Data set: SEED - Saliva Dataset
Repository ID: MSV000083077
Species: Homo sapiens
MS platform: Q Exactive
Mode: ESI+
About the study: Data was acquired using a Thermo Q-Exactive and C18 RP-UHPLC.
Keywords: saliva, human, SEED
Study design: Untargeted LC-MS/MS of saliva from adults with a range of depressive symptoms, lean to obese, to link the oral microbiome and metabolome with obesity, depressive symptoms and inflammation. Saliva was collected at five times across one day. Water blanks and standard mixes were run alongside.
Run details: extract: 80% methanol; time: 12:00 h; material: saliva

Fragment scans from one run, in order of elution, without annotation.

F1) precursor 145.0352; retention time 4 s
# Ion m/z	Relative intensity
56.9652	5
71.0494	4
84.9598	100
85.0286	3
85.9632	2
97.0076	6
99.0440	13
102.9702	29
120.9808	15
121.9661	5
122.0192	77
127.0387	3

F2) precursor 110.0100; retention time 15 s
# Ion m/z	Relative intensity
68.9824	7
82.0654	5
86.9927	20
87.0041	57
96.0093	4
100.0241	51
105.0033	100
106.0042	5

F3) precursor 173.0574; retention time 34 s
# Ion m/z	Relative intensity
55.9349	9
71.9296	4
72.9373	11
88.9685	3
89.9400	9
90.9031	35
90.9476	21
99.0033	10
105.9348	13
107.9504	17
108.9582	7
113.9637	16
122.0192	59
123.9456	17
125.9610	25
128.9506	29
130.9664	32
131.9298	31
131.9748	13
132.0037	17
146.9613	25
148.9770	79
149.9405	100
149.9603	27
150.0143	93
150.9427	4
167.9511	10
167.9719	13

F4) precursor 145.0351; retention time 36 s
# Ion m/z	Relative intensity
56.9652	4
71.0494	5
84.9598	100
85.0284	4
97.0076	9
98.0600	4
98.0963	2
99.0441	12
100.1120	4
102.9701	27
120.9807	17
121.9660	5
122.0192	98
126.0912	3
127.0387	4
134.0122	3
145.0351	3

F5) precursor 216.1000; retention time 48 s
# Ion m/z	Relative intensity
78.0404	5
101.0603	6
119.9082	5
157.0259	14
216.1017	100

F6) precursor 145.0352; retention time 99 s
# Ion m/z	Relative intensity
56.9652	5
71.0494	3
84.9598	100
85.0286	3
85.9631	2
97.0077	8
99.0441	9
102.9703	28
104.0084	2
120.9809	15
121.9663	4
122.0192	89
127.0390	2
134.0124	2

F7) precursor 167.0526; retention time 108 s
# Ion m/z	Relative intensity
56.9652	4
84.9598	100
92.9858	3
102.9702	29
120.9807	15
125.9862	3
142.9668	3
143.9968	6
144.0368	5

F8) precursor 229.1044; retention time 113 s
# Ion m/z	Relative intensity
50.0043	2
59.9007	2
70.0653	4
181.0969	4
229.1045	100

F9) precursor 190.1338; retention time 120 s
# Ion m/z	Relative intensity
56.9964	1
97.0647	2
105.9627	3
115.9695	2
116.9658	10
121.9661	3
138.9860	3
139.9819	19
141.0906	4
148.9770	8
149.9411	3
166.9439	2
166.9886	15
167.9513	3
167.9772	31
190.1338	100

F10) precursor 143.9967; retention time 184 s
# Ion m/z	Relative intensity
56.9652	9
70.0128	4
79.0180	49
84.9598	100
88.0232	35
97.0076	6
97.0283	2
102.9702	27
120.0236	9
120.9808	16
121.9660	5
122.0192	42
134.0124	4

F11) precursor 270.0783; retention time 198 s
# Ion m/z	Relative intensity
59.0112	3
70.9582	5
90.9476	5
151.9767	7
165.0364	18
229.0522	100
247.0623	53
267.7251	4

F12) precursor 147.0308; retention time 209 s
# Ion m/z	Relative intensity
64.9277	4
69.0339	4
81.0337	3
83.0494	3
84.9595	18
85.0284	3
88.9527	5
89.1149	3
96.1201	2
97.0077	12
102.9703	3
106.9635	2
111.0434	3
118.0648	3
122.0193	14
123.0225	4
123.9644	39
124.0149	100
129.0541	3
142.0258	14

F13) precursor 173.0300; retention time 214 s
# Ion m/z	Relative intensity
89.9397	3
97.0076	3
99.0034	10
122.0192	62
125.9611	7
130.9663	9
132.0034	18
148.9769	24
149.9406	8
150.0142	100

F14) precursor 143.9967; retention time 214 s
# Ion m/z	Relative intensity
56.9652	14
70.0128	10
79.0180	83
81.0144	2
84.9598	100
88.0232	59
97.0076	5
97.0283	3
98.0600	2
99.0440	2
102.9702	30
120.0236	8
120.9807	16
121.9661	8
122.0192	46
134.0124	4
143.9969	3

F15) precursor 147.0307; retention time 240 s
# Ion m/z	Relative intensity
56.9651	2
57.0735	2
64.9276	10
69.0337	4
81.0333	3
83.0129	3
83.0492	5
84.9597	15
88.9527	11
97.0077	11
100.0756	3
105.9533	3
111.0439	3
119.0855	3
122.0193	18
123.0229	5
123.9644	53
124.0149	100
142.0257	24

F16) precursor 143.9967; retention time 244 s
# Ion m/z	Relative intensity
56.9652	17
70.0128	12
79.0180	100
81.0144	2
84.9598	71
88.0232	70
97.0077	4
97.0283	4
99.0442	2
102.9702	21
120.0236	5
120.9808	10
121.9661	8
122.0192	33
134.0123	3

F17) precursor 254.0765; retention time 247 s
# Ion m/z	Relative intensity
54.9600	2
95.1267	3
133.0648	78
176.0477	3
211.9427	3
225.0433	5
231.0606	44
236.0660	14
243.0533	5
254.0767	100

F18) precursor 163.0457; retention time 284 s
# Ion m/z	Relative intensity
69.0338	3
80.9452	3
84.9596	32
99.0439	2
100.0244	9
102.9701	10
105.0335	30
113.9637	13
116.9659	25
117.0548	8
120.9806	3
122.0192	8
131.9744	11
138.0344	4
139.9821	49
140.0297	100
140.9725	11
163.0458	54

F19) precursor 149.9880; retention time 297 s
# Ion m/z	Relative intensity
51.9404	5
67.9351	50
68.9429	7
86.0062	5
86.0257	8
87.0041	100
91.0541	5
95.0312	9
96.0093	8
99.0032	17
100.0243	6
105.0335	34
107.0855	22
110.0199	5
111.9677	5
113.9637	29
118.0346	4
120.0225	4
122.0192	85
126.9720	51
128.0193	26
128.9511	5
131.9743	19
132.0034	18
140.0298	20
140.9510	28
141.9603	5
144.9829	34

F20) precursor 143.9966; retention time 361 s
# Ion m/z	Relative intensity
56.9652	15
62.9294	6
70.0128	13
79.0180	100
81.0144	2
84.9598	18
88.0232	68
97.0284	4
102.9701	5
103.9556	3
120.9807	3
121.9661	32
122.0191	7

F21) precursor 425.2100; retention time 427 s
# Ion m/z	Relative intensity
62.0242	5
90.9763	9
133.8709	6
150.9597	7
289.2701	6
365.1929	31
404.2798	7
425.2141	100

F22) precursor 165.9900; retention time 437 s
# Ion m/z	Relative intensity
83.0605	3
84.9598	100
102.9702	29
115.9640	4
120.0808	2
120.9808	16
124.0869	12
125.0822	5
125.9863	4
138.9911	2
142.9668	8
143.9968	7
148.0871	3

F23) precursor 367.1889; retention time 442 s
# Ion m/z	Relative intensity
116.9720	46
116.9845	14
130.9998	26
140.0009	10
145.0160	12
155.0365	9
157.0153	9
158.9954	30
159.0307	8
167.0366	8
170.9953	12
173.0105	62
174.0531	6
174.9898	60
177.0059	45
181.0519	10
185.0112	10
187.0264	9
189.0057	78
191.0208	25
203.0208	10
285.1359	14
303.1463	100
304.1487	10
321.1573	84
326.1617	7
339.1685	38
344.1725	9

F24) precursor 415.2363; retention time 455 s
# Ion m/z	Relative intensity
109.1004	3
295.1948	14
313.2042	100
314.2046	4
331.2155	55
369.2338	6
415.2363	11

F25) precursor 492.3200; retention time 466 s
# Ion m/z	Relative intensity
56.9234	5
57.0704	9
62.9328	5
64.0197	5
83.9115	5
128.8493	5
141.1348	6
172.9536	5
251.0471	41
307.1089	49
363.1717	100
377.7769	6
419.2349	43
475.2912	7

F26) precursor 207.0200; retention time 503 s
# Ion m/z	Relative intensity
84.9598	6
102.9562	2
115.9640	100
116.9722	6
133.9746	39
155.9748	2
156.9906	7
165.1137	3
165.9909	7
184.0014	14

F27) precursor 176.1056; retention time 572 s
# Ion m/z	Relative intensity
93.0452	72
94.0527	92
134.0717	100
139.1370	76

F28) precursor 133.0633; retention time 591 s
# Ion m/z	Relative intensity
64.9276	4
65.0264	7
83.0476	3
86.0966	5
88.0042	6
89.0020	100
90.0008	15
92.0367	4
97.0098	7
98.0072	87
99.0065	5
107.0125	5
117.9596	25
118.9672	4
133.0635	48

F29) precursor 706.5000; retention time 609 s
# Ion m/z	Relative intensity
57.0703	3
222.8676	5
309.9801	5
327.0815	5
383.1420	16
439.2027	17
495.2645	100
496.2683	5
551.3297	46
607.3890	35

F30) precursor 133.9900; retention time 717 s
# Ion m/z	Relative intensity
80.9954	2
84.9597	4
89.0020	33
90.0007	100
91.0005	29
98.0072	23
99.0060	75
100.0058	23
101.0111	16
102.0102	4
108.0112	6
110.0163	3
113.0166	3
117.9595	11
118.9597	4
119.9572	23
120.9657	5
121.9565	7
121.9661	3

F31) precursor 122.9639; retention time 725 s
# Ion m/z	Relative intensity
56.9652	32
70.0128	18
79.0179	100
88.0231	32
